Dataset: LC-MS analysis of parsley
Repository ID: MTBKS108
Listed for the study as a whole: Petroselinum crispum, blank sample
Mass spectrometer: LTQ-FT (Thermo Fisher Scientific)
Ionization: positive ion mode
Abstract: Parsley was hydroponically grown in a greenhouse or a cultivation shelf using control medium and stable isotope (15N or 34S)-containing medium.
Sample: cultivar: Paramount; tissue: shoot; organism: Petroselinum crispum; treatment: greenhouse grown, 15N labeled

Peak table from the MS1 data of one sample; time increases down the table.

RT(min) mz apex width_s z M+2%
10.78 882.5736 2.6e4 13 - -
10.78 946.5653 2.6e4 13 - -
10.78 787.6281 2.5e4 11 1 33
10.78 1132.4603 2.3e4 11 - -
10.78 274.8733 2.3e4 18 - -
10.78 581.5767 2.3e4 16 - -
10.78 526.1899 2.2e4 10 - -
10.82 669.6730 7.5e4 11 1 12
10.82 753.6347 6.2e4 11 1 30
10.82 962.5388 6.2e4 14 1 100
10.82 610.7191 5.7e4 14 - -
10.82 752.6353 4.7e4 13 - -
10.82 837.5957 4.5e4 11 - -
10.82 1048.4984 4.5e4 11 1 40
10.82 526.7576 4.4e4 16 - -
10.82 442.7960 4.2e4 18 - -
10.82 694.6809 4.2e4 14 1 56
10.82 838.5955 4.2e4 11 - -
10.82 585.7113 3.9e4 13 1 -
10.82 1046.4994 3.9e4 11 1 -
10.82 546.7279 3.7e4 14 - -
10.82 630.6893 3.6e4 12 - -
10.82 798.6122 3.3e4 13 - -
10.82 714.6501 3.2e4 12 - -
10.82 661.6856 2.9e4 13 1 -
10.82 836.5969 2.7e4 11 - -
10.82 780.6402 2.7e4 12 - -
10.82 864.6019 2.7e4 13 - -
10.82 922.5556 2.6e4 11 1 -
10.82 829.6093 2.5e4 13 1 42
10.82 702.6676 2.4e4 11 - -
10.82 745.6474 2.3e4 11 1 25
10.82 612.7170 2.3e4 14 - -
10.82 966.5348 2.2e4 11 - -
10.86 376.8067 1.0e5 16 - -
10.86 840.5726 2.2e4 8 - -
10.86 613.8965 2.1e4 12 - -
10.89 968.4956 4.1e4 22 - -
10.89 756.6121 3.2e4 8 - -
10.89 672.6512 3.1e4 6 - -
10.89 714.6317 3.0e4 7 - -
10.89 713.6323 2.9e4 6 - -
10.89 630.6702 2.9e4 9 - -
10.89 673.6498 2.7e4 6 - -
10.89 755.6133 2.2e4 6 - -
10.92 802.5701 7.7e4 17 - -
10.92 886.5310 5.5e4 17 - -
10.92 970.4932 3.6e4 19 - -
10.92 526.2032 2.8e4 14 - -
10.92 801.5716 2.6e4 9 - -
10.92 616.6753 2.6e4 16 - -
10.92 532.7138 2.5e4 16 - -
10.92 636.6454 2.4e4 14 - -
10.95 590.6687 2.4e4 16 - -
10.98 722.5669 9.1e4 10 1 78
10.98 466.7247 7.9e4 16 - -
10.98 470.6829 7.5e4 9 - -
10.98 806.5289 6.7e4 12 - -
10.98 212.8424 5.0e4 12 - -
10.98 597.6241 2.2e4 7 1 -
10.98 719.5890 2.1e4 10 - -
10.98 593.6471 2.1e4 12 - -
11.01 638.6057 9.3e4 10 - -
11.01 382.7632 6.7e4 14 - -
11.01 808.5265 6.6e4 10 1 27
11.01 640.6036 6.1e4 10 - -
11.01 432.7270 5.8e4 9 - -
11.01 298.8017 5.2e4 10 - -
11.01 890.4899 4.3e4 12 1 87
11.01 636.6264 3.6e4 10 1 27
11.01 678.6075 3.3e4 10 1 31
11.01 472.6811 3.1e4 10 - -
11.01 212.8415 3.0e4 14 - -
11.01 594.6457 3.0e4 9 1 -
11.01 974.4520 2.9e4 12 - -
11.01 812.4855 2.8e4 9 - -
11.01 814.4824 2.6e4 9 - -
11.01 552.6649 2.6e4 10 1 -
11.01 635.6278 2.5e4 10 - -
11.01 448.7523 2.4e4 14 - -
11.01 720.5878 2.3e4 10 - -
11.01 721.5868 2.2e4 10 - -
11.03 634.6474 9.1e4 17 - -
11.03 591.6674 3.3e4 12 - -
11.03 976.4493 3.1e4 12 - -
11.03 549.6866 3.1e4 14 - -
11.03 675.6290 2.9e4 16 - -
11.03 674.6305 2.9e4 14 - -
11.03 649.9959 2.4e4 20 - -
11.03 762.5683 2.2e4 12 - -
11.03 552.6840 2.1e4 14 - -
11.06 800.5726 8.9e4 17 - -
11.06 720.6064 2.3e4 17 - -
11.06 700.6374 2.2e4 17 - -
11.09 630.6704 4.4e4 9 - -
11.09 629.6712 3.5e4 10 - -
11.09 672.6512 3.4e4 8 - -
11.09 798.5936 3.1e4 9 - -
11.09 581.5846 3.1e4 30 - -
11.12 287.1619 2.1e4 28 - -
11.15 208.8832 2.6e4 13 - -
11.18 526.2225 4.2e4 9 - -
11.18 581.6125 4.1e4 7 - -
11.18 208.8837 4.0e4 32 - -
11.18 358.8346 3.9e4 13 - -
11.18 745.6476 3.1e4 14 1 -
11.18 787.6279 3.1e4 16 1 -
11.18 613.9232 3.0e4 11 - -
11.18 420.9102 2.8e4 12 - -
11.18 710.7504 2.7e4 12 - -
11.18 504.8719 2.7e4 10 - -
11.18 542.8276 2.7e4 12 - -
11.18 619.7052 2.4e4 26 - -
11.18 494.9472 2.2e4 9 - -
11.18 744.6488 2.2e4 14 - -
11.21 711.6535 9.3e4 27 - -
11.21 694.6810 6.1e4 24 - -
11.21 526.7577 5.1e4 17 - -
11.21 778.6422 4.7e4 25 - -
11.21 862.6038 3.4e4 27 1 86
11.21 965.5386 3.1e4 24 - -
11.21 1006.5187 3.0e4 22 1 -
11.21 839.5942 2.9e4 10 - -
11.21 780.6406 2.6e4 26 - -
11.21 703.6665 2.5e4 11 - -
11.21 528.7559 2.4e4 24 - -
11.21 794.7126 2.3e4 12 - -
11.21 878.6735 2.1e4 12 - -
11.24 795.6153 7.4e4 29 - -
11.24 754.6333 7.3e4 16 1 13
11.24 837.5959 6.9e4 27 - -
11.24 610.7193 5.4e4 29 - -
11.24 442.7961 5.1e4 27 - -
11.24 963.5388 4.1e4 25 - -
11.24 921.5565 3.9e4 27 1 42
11.24 1132.4603 3.9e4 14 - -
11.24 581.5948 3.9e4 19 - -
11.24 612.7170 3.3e4 18 - -
11.24 661.6855 3.3e4 14 1 -
11.24 696.6789 3.2e4 17 - -
11.24 797.6145 2.8e4 11 - -
11.24 920.5584 2.8e4 16 - -
11.24 671.6715 2.7e4 12 - -
11.24 946.5652 2.7e4 27 - -
11.24 1047.4994 2.6e4 10 - -
11.24 294.8435 2.6e4 27 - -
11.24 948.5631 2.3e4 19 - -
11.24 872.5893 2.3e4 16 1 -
11.24 1131.4604 2.3e4 10 - -
11.24 786.6287 2.3e4 24 - -
11.24 913.5714 2.1e4 12 1 -
11.28 274.8734 3.1e4 25 - -
11.31 168.9300 3.5e4 22 - -
11.35 464.7361 1.1e5 10 - -
11.35 380.7747 1.0e5 10 - -
11.35 342.8187 1.0e5 10 - -
11.35 716.6203 1.0e5 10 - -
11.35 594.7033 9.7e4 10 - -
11.35 800.5825 9.3e4 10 - -
11.35 884.5432 8.0e4 10 - -
11.35 632.6593 8.0e4 10 - -
11.35 802.5801 7.2e4 10 - -
11.35 886.5411 6.6e4 14 - -
11.35 630.6758 6.2e4 10 1 -
11.35 968.5056 5.7e4 10 1 -
11.35 629.6766 5.4e4 10 - -
11.35 680.6623 4.4e4 10 - -
11.35 548.6976 4.4e4 10 - -
11.35 1052.4656 4.0e4 10 - -
11.35 634.6571 4.0e4 10 - -
11.35 671.6572 3.9e4 13 - -
11.35 713.6381 3.6e4 14 - -
11.35 804.5782 3.3e4 8 - -
11.35 797.5990 3.2e4 8 - -
11.35 1138.4267 3.0e4 10 - -
11.35 762.6249 3.0e4 10 - -
11.35 715.6351 2.9e4 15 - -
11.35 883.5588 2.7e4 13 - -
11.35 510.7416 2.6e4 10 - -
11.35 296.8133 2.2e4 6 - -
11.38 718.6185 7.6e4 10 - -
11.38 678.6645 7.1e4 10 - -
11.38 672.6559 6.5e4 10 1 -
11.38 970.5035 6.4e4 10 - -
11.38 466.7342 5.2e4 10 - -
11.38 596.7014 5.0e4 10 - -
11.38 1054.4651 4.9e4 10 - -
11.38 526.1970 4.8e4 10 - -
11.38 756.6170 4.7e4 10 1 -
11.38 840.5783 4.4e4 12 1 35
11.38 799.5977 4.0e4 15 - -
11.38 613.8935 3.9e4 12 - -
11.38 382.7727 3.7e4 10 - -
11.38 480.4425 3.4e4 32 - -
11.38 690.6270 3.4e4 10 - -
11.38 587.6953 2.2e4 8 - -
11.41 752.6357 5.7e4 29 - -
11.41 584.7123 5.0e4 27 - -
11.41 378.8050 3.3e4 30 - -
11.41 1005.5186 3.2e4 22 - -
